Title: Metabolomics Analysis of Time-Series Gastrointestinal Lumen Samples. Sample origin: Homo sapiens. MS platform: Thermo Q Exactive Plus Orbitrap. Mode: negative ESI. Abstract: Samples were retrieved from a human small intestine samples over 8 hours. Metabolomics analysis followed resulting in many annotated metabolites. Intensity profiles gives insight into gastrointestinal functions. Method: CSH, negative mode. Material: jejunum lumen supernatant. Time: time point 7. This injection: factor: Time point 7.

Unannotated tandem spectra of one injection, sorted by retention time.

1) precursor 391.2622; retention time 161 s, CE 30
313.3835 (14), 331.2661 (100), 362.9253 (15)

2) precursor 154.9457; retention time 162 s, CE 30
71.9241 (1), 72.9914 (1), 107.1114 (1), 122.8744 (1), 154.9457 (100)

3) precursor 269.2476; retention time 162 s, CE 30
257.0810 (1), 269.2474 (100)

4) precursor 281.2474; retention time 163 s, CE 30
70.3101 (1), 281.2473 (100)

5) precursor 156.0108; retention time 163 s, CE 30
79.9795 (4), 92.0489 (45), 156.0108 (100)

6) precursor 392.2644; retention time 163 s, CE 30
72.9507 (95), 137.0332 (98), 203.1310 (100), 299.6990 (99)

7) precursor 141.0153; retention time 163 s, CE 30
94.5213 (83), 98.4525 (100)

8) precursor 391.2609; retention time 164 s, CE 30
75.4934 (18), 107.3613 (17), 151.6755 (17), 226.6332 (19), 316.7420 (18), 331.2661 (100)

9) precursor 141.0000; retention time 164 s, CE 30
79.6467 (92), 79.7736 (94), 85.7458 (100)

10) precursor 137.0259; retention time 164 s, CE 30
76.9684 (11), 81.7188 (7), 83.3458 (7), 94.9790 (100)

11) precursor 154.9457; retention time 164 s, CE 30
72.9914 (1), 154.9457 (100)

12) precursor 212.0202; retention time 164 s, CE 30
92.0490 (27), 134.0266 (5), 136.0422 (26), 141.0000 (33), 146.0957 (41), 148.1115 (100), 156.0109 (21)

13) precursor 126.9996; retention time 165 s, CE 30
78.1448 (81), 84.6363 (87), 101.1597 (100), 123.9517 (78)

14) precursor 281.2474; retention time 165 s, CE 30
281.2473 (100)

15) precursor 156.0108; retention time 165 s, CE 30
78.9716 (2), 79.9793 (4), 92.0489 (47), 156.0108 (100)

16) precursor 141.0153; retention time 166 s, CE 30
70.8570 (100), 90.5114 (97), 114.5257 (98)

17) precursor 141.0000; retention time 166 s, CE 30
77.0522 (100), 89.4275 (95), 113.4518 (98), 115.1471 (93), 125.4321 (98)

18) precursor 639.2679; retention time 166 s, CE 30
96.9585 (20), 465.3022 (100)

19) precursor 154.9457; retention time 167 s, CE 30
72.9914 (2), 107.1177 (1), 154.9458 (100)

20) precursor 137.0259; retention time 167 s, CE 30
73.2200 (10), 75.6010 (9), 75.7557 (9), 76.9683 (15), 94.9789 (100), 117.0527 (10), 124.7577 (10)

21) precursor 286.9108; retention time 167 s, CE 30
232.9234 (100)

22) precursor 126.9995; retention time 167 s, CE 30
101.0236 (100), 118.7238 (93)

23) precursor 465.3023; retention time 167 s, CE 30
96.9584 (45), 465.3022 (100)

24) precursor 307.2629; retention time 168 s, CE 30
167.9563 (1), 307.2630 (100)

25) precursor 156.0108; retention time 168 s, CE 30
78.9717 (2), 79.9795 (2), 92.0489 (44), 156.0108 (100)

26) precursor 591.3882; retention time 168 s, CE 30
75.0071 (14), 85.0277 (22), 95.0120 (9), 99.0069 (9), 113.0228 (47), 149.0592 (34), 175.0234 (12), 400.3345 (11), 415.3535 (12), 591.3881 (100)

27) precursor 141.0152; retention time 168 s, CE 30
141.0184 (100)

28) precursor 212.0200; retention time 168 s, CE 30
92.0489 (34), 134.0264 (5), 136.0420 (22), 140.9998 (32), 146.0957 (47), 148.1115 (100), 156.0106 (21)

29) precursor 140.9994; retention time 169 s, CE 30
82.3705 (90), 100.8980 (100)

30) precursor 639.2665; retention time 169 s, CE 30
96.9585 (31), 147.0281 (4), 271.7222 (4), 272.7208 (4), 337.9992 (4), 437.8073 (4), 465.3023 (100), 503.4427 (3), 575.9926 (4)

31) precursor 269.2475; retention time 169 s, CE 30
197.7098 (2), 269.2474 (100)

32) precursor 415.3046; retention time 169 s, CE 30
71.9561 (12), 270.0051 (13), 272.9571 (13), 314.8729 (100), 332.8842 (18), 378.8639 (23)

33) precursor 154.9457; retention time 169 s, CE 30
72.9915 (1), 154.9457 (100)

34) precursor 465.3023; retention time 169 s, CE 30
96.9584 (47), 465.3022 (100)

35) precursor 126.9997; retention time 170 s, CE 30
81.4064 (86), 82.1557 (83), 82.6787 (83), 96.9246 (83), 123.1718 (100)

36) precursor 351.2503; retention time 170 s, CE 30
199.0458 (6), 269.2476 (100), 351.2505 (19)

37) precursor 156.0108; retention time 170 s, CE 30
78.9718 (1), 79.9794 (2), 92.0489 (47), 156.0108 (100)

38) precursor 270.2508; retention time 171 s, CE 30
198.2446 (1), 270.2509 (100)

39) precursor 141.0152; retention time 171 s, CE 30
104.1528 (99), 132.9091 (99), 136.2312 (100)

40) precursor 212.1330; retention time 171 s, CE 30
92.0489 (39), 134.0264 (6), 136.0418 (22), 140.9998 (37), 146.0957 (50), 148.1115 (100), 156.0109 (23)

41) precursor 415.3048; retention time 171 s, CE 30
92.1096 (11), 168.1301 (13), 212.1554 (12), 314.8717 (100), 332.8838 (22), 378.8640 (13)

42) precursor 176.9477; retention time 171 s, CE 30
94.9788 (13), 156.9414 (100), 158.9380 (7), 176.9476 (16)

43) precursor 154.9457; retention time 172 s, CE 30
73.8912 (1), 132.9065 (1), 154.9457 (100)

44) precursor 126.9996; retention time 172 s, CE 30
77.9527 (100), 83.1737 (88), 97.7030 (85), 98.0939 (88), 106.5607 (90)

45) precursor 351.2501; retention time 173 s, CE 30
203.8647 (3), 251.1699 (3), 269.2473 (100), 310.0908 (3), 351.2495 (18)

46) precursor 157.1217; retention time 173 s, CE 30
75.0071 (2), 93.0523 (7), 96.9744 (3), 98.9374 (7), 113.9245 (34), 157.1217 (100)

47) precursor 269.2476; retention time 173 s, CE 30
269.2474 (100)

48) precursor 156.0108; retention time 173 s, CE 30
79.9794 (4), 92.0489 (49), 156.0109 (100)

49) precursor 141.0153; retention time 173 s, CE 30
98.9543 (100), 111.3698 (74)

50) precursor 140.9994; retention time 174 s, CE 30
75.8887 (93), 83.4026 (99), 107.9783 (100)

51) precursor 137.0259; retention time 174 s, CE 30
76.7813 (10), 76.9687 (16), 78.5433 (9), 90.4767 (9), 90.8116 (8), 94.9791 (100), 97.5278 (8), 105.8705 (8), 129.4790 (9)

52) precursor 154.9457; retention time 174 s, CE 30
72.9915 (1), 154.9457 (100)

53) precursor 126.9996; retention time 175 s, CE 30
84.0188 (93), 92.6756 (100), 118.7438 (97)

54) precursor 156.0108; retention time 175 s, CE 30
78.9717 (3), 79.9794 (4), 92.0490 (45), 156.0108 (100)

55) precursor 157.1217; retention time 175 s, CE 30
75.0068 (4), 76.8839 (3), 93.0524 (7), 96.9745 (3), 98.9375 (11), 113.9245 (44), 157.1218 (100)

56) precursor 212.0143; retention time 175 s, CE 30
92.0489 (31), 134.0266 (4), 136.0420 (21), 140.9998 (32), 146.0957 (47), 148.1115 (100), 156.0107 (22), 212.0104 (5)

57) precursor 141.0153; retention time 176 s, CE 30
70.2913 (100), 85.9619 (94), 94.4208 (94), 97.3737 (89)

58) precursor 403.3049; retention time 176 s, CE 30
86.7114 (23), 203.1257 (38), 260.3583 (24), 261.3618 (26), 403.3073 (100)

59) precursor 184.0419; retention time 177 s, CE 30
76.9684 (4), 166.0316 (11), 177.0498 (2), 182.0268 (2), 184.0421 (100)

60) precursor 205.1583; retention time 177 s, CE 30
91.9069 (2), 117.1217 (2), 120.8773 (2), 150.0384 (1), 150.9315 (2), 205.1583 (100)

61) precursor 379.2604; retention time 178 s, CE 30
161.9520 (66), 283.2637 (75), 303.0485 (81), 314.8705 (100)

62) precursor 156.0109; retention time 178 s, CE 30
78.9719 (4), 79.9797 (1), 92.0490 (43), 156.0109 (100)

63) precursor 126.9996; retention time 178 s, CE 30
91.4425 (100), 109.1069 (77)

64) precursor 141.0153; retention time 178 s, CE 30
79.4654 (89), 109.2841 (100), 119.1932 (99)

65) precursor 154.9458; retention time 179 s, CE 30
72.9915 (2), 115.0921 (1), 119.1492 (1), 154.9458 (100)

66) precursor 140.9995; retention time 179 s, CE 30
88.7934 (100)

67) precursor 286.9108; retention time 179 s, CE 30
214.9135 (6), 232.9234 (100)

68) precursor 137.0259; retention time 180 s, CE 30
76.9686 (13), 77.6217 (6), 94.9789 (100), 100.4664 (6), 111.8444 (7)

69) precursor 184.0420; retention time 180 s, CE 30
76.9687 (3), 94.9790 (3), 98.9275 (2), 166.0314 (9), 184.0419 (100)

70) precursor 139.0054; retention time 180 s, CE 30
94.9431 (3), 96.9160 (3), 96.9585 (100), 139.0053 (27)

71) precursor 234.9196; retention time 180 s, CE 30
174.9529 (3), 214.9129 (24), 216.9092 (55), 234.9198 (100)

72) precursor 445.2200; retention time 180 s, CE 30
145.9365 (57), 153.0764 (63), 177.2245 (67), 191.8320 (66), 203.1340 (100), 254.7515 (54), 268.9686 (73), 331.2650 (70), 433.8171 (69)

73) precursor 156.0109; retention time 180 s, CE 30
78.9716 (4), 92.0489 (46), 156.0109 (100)

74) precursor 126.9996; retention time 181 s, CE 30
73.1512 (91), 74.5942 (93), 82.7945 (86), 86.4072 (89), 87.7639 (86), 87.8064 (100)

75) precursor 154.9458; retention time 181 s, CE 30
72.9914 (1), 154.9457 (100)

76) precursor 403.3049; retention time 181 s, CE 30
92.1160 (28), 267.9958 (27), 268.0356 (26), 335.3619 (24), 403.3082 (100)

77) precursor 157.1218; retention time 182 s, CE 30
75.0069 (1), 92.0493 (1), 93.0523 (2), 96.9746 (2), 98.9376 (1), 110.8491 (1), 113.9244 (17), 157.1218 (100)

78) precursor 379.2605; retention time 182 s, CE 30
197.9598 (100), 247.6848 (17), 283.2629 (37), 288.6628 (15), 291.0000 (15)

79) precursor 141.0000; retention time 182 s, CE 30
101.8164 (85), 128.1530 (100)

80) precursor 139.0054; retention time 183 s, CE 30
96.9584 (100), 118.0298 (3), 139.0051 (24)

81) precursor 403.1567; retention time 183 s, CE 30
148.2986 (93), 192.8504 (66), 203.1259 (100), 209.3818 (74)

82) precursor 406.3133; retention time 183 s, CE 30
151.1316 (15), 155.8040 (16), 197.8123 (100), 245.1189 (16)

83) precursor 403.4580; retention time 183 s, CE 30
102.0438 (17), 127.7584 (17), 152.6776 (19), 198.0030 (100), 216.4225 (17), 220.6305 (19), 396.8170 (25)

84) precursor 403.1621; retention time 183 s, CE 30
95.8583 (73), 187.9343 (64), 203.1356 (100), 308.3701 (73), 398.7800 (74)

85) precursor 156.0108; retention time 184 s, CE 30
78.9716 (2), 92.0489 (50), 156.0109 (100)

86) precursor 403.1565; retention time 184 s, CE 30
203.1319 (100), 362.8978 (73)

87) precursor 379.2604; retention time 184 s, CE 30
75.8882 (82), 118.9370 (90), 204.0166 (100), 263.9891 (88)

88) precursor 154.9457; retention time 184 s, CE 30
72.9913 (1), 96.0178 (1), 100.0727 (1), 154.9457 (100)

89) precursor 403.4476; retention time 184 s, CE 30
143.9101 (80), 174.8624 (75), 210.0600 (83), 379.9735 (100)

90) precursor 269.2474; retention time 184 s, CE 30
269.2212 (2), 269.2475 (100)

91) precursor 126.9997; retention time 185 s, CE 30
79.9144 (80), 87.5242 (86), 92.8941 (100)

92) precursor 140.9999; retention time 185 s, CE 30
82.3158 (93), 104.1203 (97), 110.7487 (96), 114.2582 (94), 128.9431 (100)

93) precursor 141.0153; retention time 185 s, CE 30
79.9290 (56), 90.5080 (74), 98.1468 (77), 141.0188 (100)

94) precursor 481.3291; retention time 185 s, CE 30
84.6167 (60), 98.6517 (69), 194.9978 (77), 201.2964 (100), 391.2286 (62)

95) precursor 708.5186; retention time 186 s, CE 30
70.0925 (4), 74.0232 (45), 139.9465 (4), 197.1057 (4), 420.9394 (5), 708.5172 (100)

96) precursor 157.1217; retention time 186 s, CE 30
93.0525 (5), 93.8805 (3), 96.9744 (6), 98.9378 (11), 113.9246 (59), 130.0586 (3), 157.1218 (100)

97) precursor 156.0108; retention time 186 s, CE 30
78.9717 (2), 79.9794 (3), 92.0489 (46), 156.0108 (100)

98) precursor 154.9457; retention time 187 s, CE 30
72.9914 (1), 94.1008 (1), 154.9457 (100)

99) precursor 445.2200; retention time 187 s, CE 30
84.9661 (43), 183.2084 (57), 305.1006 (53), 331.2675 (100)

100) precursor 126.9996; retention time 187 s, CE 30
74.0808 (100), 112.1974 (100)

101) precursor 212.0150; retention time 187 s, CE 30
92.0490 (34), 134.0267 (5), 136.0420 (22), 140.9997 (34), 146.0957 (47), 148.1115 (100), 156.0110 (22), 212.0132 (7)

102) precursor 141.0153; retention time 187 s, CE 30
70.2837 (95), 72.1114 (92), 79.3649 (82), 80.5698 (100), 80.9250 (82), 89.4802 (95), 99.1971 (91)

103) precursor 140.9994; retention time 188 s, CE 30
77.0333 (82), 81.9166 (84), 85.8758 (74), 105.0598 (76), 107.0907 (80), 115.8611 (100), 117.9228 (86), 125.0855 (85), 126.0743 (76), 129.8794 (87)

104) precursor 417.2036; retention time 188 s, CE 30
70.8684 (19), 81.4096 (20), 131.7524 (22), 198.0594 (100), 199.3973 (18), 214.8051 (18), 215.0621 (18)

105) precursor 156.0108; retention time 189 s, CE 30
78.9716 (2), 79.9795 (2), 92.0489 (45), 156.0108 (100)

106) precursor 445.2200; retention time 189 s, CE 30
121.1541 (54), 181.1936 (56), 331.2665 (100), 341.0005 (61)

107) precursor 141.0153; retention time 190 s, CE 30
70.5666 (89), 91.7474 (82), 96.9178 (100), 112.0929 (88), 117.4412 (77), 128.2503 (95)

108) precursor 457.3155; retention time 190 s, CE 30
72.5067 (13), 78.2684 (14), 99.5109 (16), 392.8494 (100)

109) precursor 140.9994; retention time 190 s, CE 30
93.3640 (95), 98.6826 (100)

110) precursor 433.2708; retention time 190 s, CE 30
203.1405 (87), 337.3360 (83), 403.9957 (74), 414.8222 (100)

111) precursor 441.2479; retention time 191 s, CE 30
194.9380 (16), 197.0512 (52), 199.1400 (7), 276.8870 (15), 276.9409 (37), 294.8975 (13), 311.1491 (11), 358.8904 (48), 381.2269 (100), 441.2519 (44)

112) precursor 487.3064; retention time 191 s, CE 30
78.2646 (51), 89.4039 (43), 102.8723 (44), 119.6072 (50), 140.1908 (53), 283.2635 (100), 353.5563 (54)

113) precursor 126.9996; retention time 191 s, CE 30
126.9033 (100)

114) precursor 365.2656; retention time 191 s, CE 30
283.2630 (100), 365.2656 (20)

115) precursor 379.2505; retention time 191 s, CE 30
283.2630 (100)

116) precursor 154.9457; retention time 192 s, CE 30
87.1823 (1), 154.9457 (100)

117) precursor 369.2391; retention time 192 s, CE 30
88.8826 (10), 236.7639 (10), 304.2140 (19), 323.3295 (100)

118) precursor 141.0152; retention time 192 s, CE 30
107.7914 (100)
